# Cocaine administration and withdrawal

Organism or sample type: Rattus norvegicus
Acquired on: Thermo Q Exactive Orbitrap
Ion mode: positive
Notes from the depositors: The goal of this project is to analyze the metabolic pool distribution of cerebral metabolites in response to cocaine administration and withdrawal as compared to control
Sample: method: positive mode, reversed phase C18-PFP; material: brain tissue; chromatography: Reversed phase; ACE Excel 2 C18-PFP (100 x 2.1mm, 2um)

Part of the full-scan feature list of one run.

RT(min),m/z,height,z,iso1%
2.58,574.9,1.2e5,-,-
2.58,582.9,1.0e5,-,-
2.58,596.3,9.9e4,-,-
2.58,584.8,8.7e4,1,36
2.58,777.8,8.5e4,-,-
2.58,593.8,7.5e4,-,-
2.58,795.5,7.2e4,-,-
2.58,728.9,6.2e4,-,-
2.58,573.1,6.1e4,-,-
2.58,572.3,6.1e4,-,-
2.58,757.9,6.0e4,-,-
2.58,581.8,5.9e4,-,-
2.58,814.4,5.1e4,-,-
2.58,927.0,4.9e4,-,-
2.58,687.6,4.8e4,-,-
2.58,601.8,4.5e4,-,-
2.58,727.8,4.4e4,-,-
2.58,850.9,3.9e4,-,-
2.58,801.5,3.8e4,-,-
2.58,712.9,3.7e4,-,-
2.58,274.1,3.6e4,-,-
2.58,586.9,3.6e4,-,-
2.58,972.3,3.5e4,-,-
2.58,579.2,3.5e4,-,-
2.58,641.8,3.5e4,-,-
2.58,817.3,3.5e4,-,-
2.58,653.8,3.4e4,-,-
2.58,578.2,3.3e4,-,-
2.58,381.2,3.3e4,-,-
2.58,886.8,3.2e4,-,-
2.58,706.2,3.2e4,-,-
2.58,742.7,3.1e4,-,-
2.58,672.5,3.0e4,-,-
2.58,472.8,2.9e4,-,-
2.58,741.6,2.9e4,-,-
2.58,792.0,2.9e4,-,-
2.58,580.6,2.7e4,-,-
2.58,515.8,2.7e4,-,-
2.58,286.1,2.6e4,-,-
2.58,704.9,2.6e4,-,-
2.59,444.9,1.0e5,1,46
2.59,385.8,9.9e4,-,-
2.59,642.9,9.4e4,-,-
2.59,689.1,7.9e4,-,-
2.59,390.0,7.6e4,-,-
2.59,560.9,5.5e4,-,-
2.59,638.5,5.4e4,1,56
2.59,658.0,5.3e4,-,-
2.59,559.9,4.9e4,-,-
2.59,245.1,4.7e4,-,-
2.59,683.6,4.1e4,-,-
2.59,742.1,3.8e4,-,-
2.59,664.8,3.6e4,-,-
2.59,317.2,3.6e4,-,-
2.59,887.4,3.3e4,-,-
2.59,928.4,3.3e4,-,-
2.59,260.2,3.1e4,-,-
2.59,581.1,3.1e4,-,-
2.59,756.7,2.9e4,-,-
2.59,272.8,2.9e4,-,-
2.59,456.2,2.9e4,-,-
2.59,275.1,2.8e4,-,-
2.59,640.7,2.7e4,-,-
2.59,796.3,8.8e4,1,57
2.59,374.1,8.8e4,-,-
2.59,606.9,8.5e4,-,-
2.59,373.3,8.1e4,-,-
2.59,588.8,6.7e4,-,-
2.59,443.0,6.7e4,-,-
2.59,316.1,5.3e4,-,-
2.59,625.1,5.3e4,-,-
2.59,615.1,4.5e4,-,-
2.59,608.9,4.2e4,-,-
2.59,847.7,4.2e4,-,-
2.59,302.1,4.1e4,-,-
2.59,614.1,3.9e4,-,-
2.59,287.0,3.2e4,-,-
2.59,682.8,3.2e4,-,-
2.59,823.5,3.2e4,-,-
2.59,714.4,3.2e4,-,-
2.59,622.4,3.1e4,-,-
2.59,384.1,3.0e4,-,-
2.59,907.9,2.8e4,-,-
2.59,875.0,2.6e4,-,-
2.59,419.2,2.6e4,-,-
2.60,584.2,7.9e4,-,-
2.60,606.0,7.0e4,-,-
2.60,599.5,5.8e4,-,-
2.60,598.5,5.3e4,-,-
2.60,653.2,4.3e4,-,-
2.60,617.0,4.3e4,-,-
2.60,315.4,4.1e4,-,-
2.60,602.6,3.9e4,-,-
2.60,265.3,3.7e4,-,-
2.60,623.0,3.2e4,-,-
2.60,802.6,3.0e4,-,-
2.60,431.2,3.0e4,-,-
2.61,790.3,4.9e4,1,51
2.61,341.4,4.6e4,-,-
2.61,400.8,4.3e4,-,-
